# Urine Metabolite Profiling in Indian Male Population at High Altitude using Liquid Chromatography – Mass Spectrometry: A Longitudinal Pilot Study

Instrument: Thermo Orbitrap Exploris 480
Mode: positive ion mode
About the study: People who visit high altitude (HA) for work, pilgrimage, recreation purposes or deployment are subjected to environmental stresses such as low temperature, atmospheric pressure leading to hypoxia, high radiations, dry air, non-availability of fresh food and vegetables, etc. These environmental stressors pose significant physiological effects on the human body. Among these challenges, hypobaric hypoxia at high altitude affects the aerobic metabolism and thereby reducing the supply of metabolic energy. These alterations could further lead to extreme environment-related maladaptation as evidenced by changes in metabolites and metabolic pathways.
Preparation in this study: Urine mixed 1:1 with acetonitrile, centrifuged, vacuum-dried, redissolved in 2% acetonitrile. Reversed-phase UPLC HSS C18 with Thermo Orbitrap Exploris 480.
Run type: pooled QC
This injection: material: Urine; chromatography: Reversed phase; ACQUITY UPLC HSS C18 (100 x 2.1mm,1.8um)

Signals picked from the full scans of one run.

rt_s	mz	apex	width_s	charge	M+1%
390	213.1125	4.9e6	5	-	-
390	244.1547	3.2e6	5	-	-
390	348.2386	2.5e6	5	-	-
390	261.1489	2.4e6	12	-	-
391	456.2423	2.0e7	4	1	24
391	237.1489	9.3e6	19	-	-
391	267.1595	7.0e6	6	-	-
391	297.1701	6.5e6	18	1	17
391	348.1482	4.8e6	7	1	22
391	239.1283	4.4e6	5	-	-
391	203.1281	4.4e6	6	-	-
391	387.2021	4.3e6	5	-	-
391	501.2087	3.3e6	6	-	-
391	449.2390	2.8e6	10	-	-
391	339.1807	2.7e6	10	-	-
391	447.2239	2.6e6	6	-	-
391	252.1599	2.5e6	6	-	-
392	271.2021	1.9e7	5	-	-
392	314.1967	1.5e7	4	-	-
392	422.2029	1.5e7	13	1	19
392	476.2685	1.2e7	4	-	-
392	441.1764	1.2e7	4	-	-
392	247.1333	1.2e7	5	-	-
392	458.2579	1.0e7	4	-	-
392	336.1633	7.4e6	3	-	-
392	306.1379	7.0e6	5	-	-
392	165.0912	5.7e6	9	-	-
392	370.1867	3.9e6	5	-	-
392	420.2236	3.9e6	6	-	-
392	385.1495	3.8e6	10	-	-
392	328.1761	3.2e6	16	-	-
392	341.2076	3.2e6	4	-	-
392	400.1610	3.1e6	4	-	-
392	353.1713	2.9e6	6	-	-
392	455.1919	2.8e6	5	-	-
392	366.2129	2.6e6	5	-	-
393	388.1246	1.8e7	4	1	18
393	213.1277	6.2e6	4	-	-
393	279.1595	5.8e6	13	-	-
393	149.0235	5.2e6	4	-	-
393	195.0655	5.1e6	4	-	-
393	307.1521	4.7e6	4	-	-
393	388.1609	3.6e6	7	-	-
393	185.1327	3.2e6	4	-	-
393	157.1014	3.1e6	5	-	-
393	484.1855	2.8e6	6	-	-
393	433.2187	2.7e6	7	-	-
393	272.1497	2.3e6	5	-	-
393	431.2285	2.3e6	18	-	-
393	188.0709	2.3e6	8	-	-
394	256.1912	7.1e6	5	-	-
394	249.1238	6.6e6	5	-	-
394	521.1986	6.5e6	5	-	-
394	287.1494	6.3e6	7	-	-
394	416.2652	6.1e6	5	-	-
394	369.2391	5.5e6	4	-	-
394	247.1081	5.4e6	4	-	-
394	162.0916	4.9e6	4	-	-
394	260.1497	4.7e6	7	-	-
394	360.2387	4.6e6	5	-	-
394	175.1120	4.3e6	24	-	-
394	356.2074	4.1e6	8	-	-
394	454.2271	3.4e6	6	-	-
394	338.1790	3.3e6	3	-	-
394	307.1657	2.2e6	10	-	-
394	304.1759	2.2e6	12	-	-
394	293.1387	2.1e6	9	-	-
394	225.1237	2.1e6	9	-	-
394	476.2136	2.1e6	14	-	-
395	394.1980	9.4e6	6	-	-
395	384.1483	8.8e6	4	-	-
395	129.0660	8.0e6	5	-	-
395	297.0908	7.7e6	4	-	-
395	242.1391	7.5e6	5	-	-
395	298.1654	6.7e6	4	-	-
395	480.2238	6.5e6	4	-	-
395	175.1484	4.1e6	5	-	-
395	281.1487	4.0e6	10	-	-
395	147.0766	3.9e6	5	-	-
395	423.1981	3.6e6	9	-	-
395	291.1265	2.7e6	6	-	-
395	232.1005	2.4e6	5	-	-
395	197.1287	2.2e6	8	-	-
396	278.1061	1.4e7	7	1	11
396	264.1270	7.5e6	6	-	-
396	362.2080	4.9e6	4	-	-
396	260.0956	4.8e6	7	-	-
396	429.1876	4.3e6	8	-	-
396	352.2125	3.8e6	14	-	-
396	382.2082	3.1e6	14	-	-
396	389.2177	2.9e6	5	-	-
396	388.2701	2.7e6	6	-	-
396	289.1109	2.7e6	5	-	-
396	245.1540	2.1e6	25	-	-
397	347.1707	1.2e7	7	-	-
397	191.1433	9.0e6	4	-	-
397	311.1494	8.9e6	5	-	-
397	281.1389	7.4e6	4	-	-
397	263.1282	5.8e6	5	-	-
397	474.1978	5.8e6	14	-	-
397	209.1539	5.1e6	5	-	-
397	153.1276	4.7e6	8	-	-
397	229.1437	4.4e6	21	-	-
397	370.1689	3.8e6	6	-	-
397	510.2367	3.8e6	9	-	-
397	445.2076	3.8e6	6	-	-
397	316.1760	3.7e6	4	-	-
397	245.1176	3.6e6	7	-	-
397	133.1014	3.4e6	7	-	-
397	438.1979	3.3e6	4	-	-
397	416.1559	2.9e6	10	-	-
397	261.1125	2.7e6	6	-	-
397	295.1545	2.6e6	19	-	-
397	145.1014	2.6e6	13	-	-
397	360.1846	2.1e6	16	-	-
398	245.1388	1.5e7	4	-	-
398	191.1069	1.5e7	5	1	16
398	209.1175	1.4e7	6	-	-
398	249.1125	1.1e7	5	-	-
398	227.1281	9.2e6	5	-	-
398	402.1767	9.0e6	5	-	-
398	505.2951	8.8e6	4	-	-
398	487.1642	8.6e6	4	-	-
398	163.1120	5.5e6	5	-	-
398	292.1184	5.4e6	4	-	-
398	164.0378	5.2e6	5	-	-
398	332.2073	4.6e6	7	-	-
398	483.1483	4.4e6	4	-	-
398	431.2032	4.2e6	9	-	-
398	181.1225	3.8e6	5	-	-
398	350.1638	3.8e6	5	-	-
398	251.1646	3.8e6	20	-	-
398	181.0862	3.6e6	7	-	-
398	173.0963	3.1e6	6	-	-
398	198.1128	2.8e6	4	-	-
398	315.1807	2.1e6	19	-	-
398	122.0272	2.0e6	14	-	-
399	468.2448	1.3e7	5	1	21
399	354.1764	1.3e7	4	-	-
399	319.1293	1.1e7	4	-	-
399	217.1590	1.0e7	5	-	-
399	237.1159	9.4e6	4	-	-
399	207.1019	8.8e6	10	-	-
399	398.2003	7.8e6	4	-	-
399	498.1980	7.5e6	4	-	-
399	448.2550	6.7e6	14	-	-
399	346.1867	6.5e6	4	-	-
399	219.1747	6.3e6	8	-	-
399	466.2291	5.9e6	11	-	-
399	283.1544	5.8e6	5	-	-
399	460.2188	5.1e6	9	-	-
399	376.1873	5.0e6	6	-	-
399	396.1872	4.3e6	6	-	-
399	251.1317	4.2e6	9	-	-
399	281.1751	3.8e6	66	-	-
399	548.2714	3.7e6	4	-	-
399	275.1858	3.2e6	4	-	-
399	418.2079	3.1e6	7	-	-
399	165.0548	2.6e6	6	-	-
399	233.1209	2.4e6	13	-	-
400	211.1332	1.5e7	10	1	15
400	443.1557	1.4e7	5	1	19
400	362.1638	1.2e7	4	-	-
400	255.1595	9.7e6	15	1	15
400	586.2865	9.5e6	4	-	-
400	423.1658	9.4e6	8	-	-
400	425.1451	7.8e6	5	-	-
400	492.1720	7.3e6	5	-	-
400	239.1646	7.2e6	10	-	-
400	433.2077	7.0e6	7	-	-
400	339.1919	6.3e6	4	-	-
400	393.2391	6.1e6	4	-	-
400	451.2183	5.3e6	8	-	-
400	283.1180	4.9e6	4	-	-
400	487.2292	4.8e6	7	-	-
400	551.2241	4.6e6	4	-	-
400	265.1077	4.3e6	4	-	-
400	257.1751	4.3e6	12	-	-
400	416.1923	3.4e6	6	-	-
400	171.1382	3.0e6	13	-	-
400	283.1908	2.4e6	16	-	-
400	475.2010	2.4e6	15	-	-
401	358.2230	1.8e7	9	1	18
401	172.0759	1.7e7	5	-	-
401	538.2291	9.6e6	4	-	-
401	130.0653	9.5e6	5	-	-
401	356.1896	8.3e6	5	-	-
401	400.2701	7.8e6	5	-	-
401	294.1340	5.9e6	3	-	-
401	418.2808	4.5e6	13	-	-
401	491.1940	3.8e6	4	-	-
401	255.1343	3.7e6	4	-	-
401	334.1688	3.2e6	6	-	-
401	318.1739	2.9e6	7	-	-
402	530.2062	1.7e7	7	1	35
402	306.1739	1.4e7	4	-	-
402	699.2402	1.2e7	4	-	-
402	672.2486	8.7e6	4	-	-
402	115.0543	7.0e6	4	-	-
402	293.1388	6.3e6	5	-	-
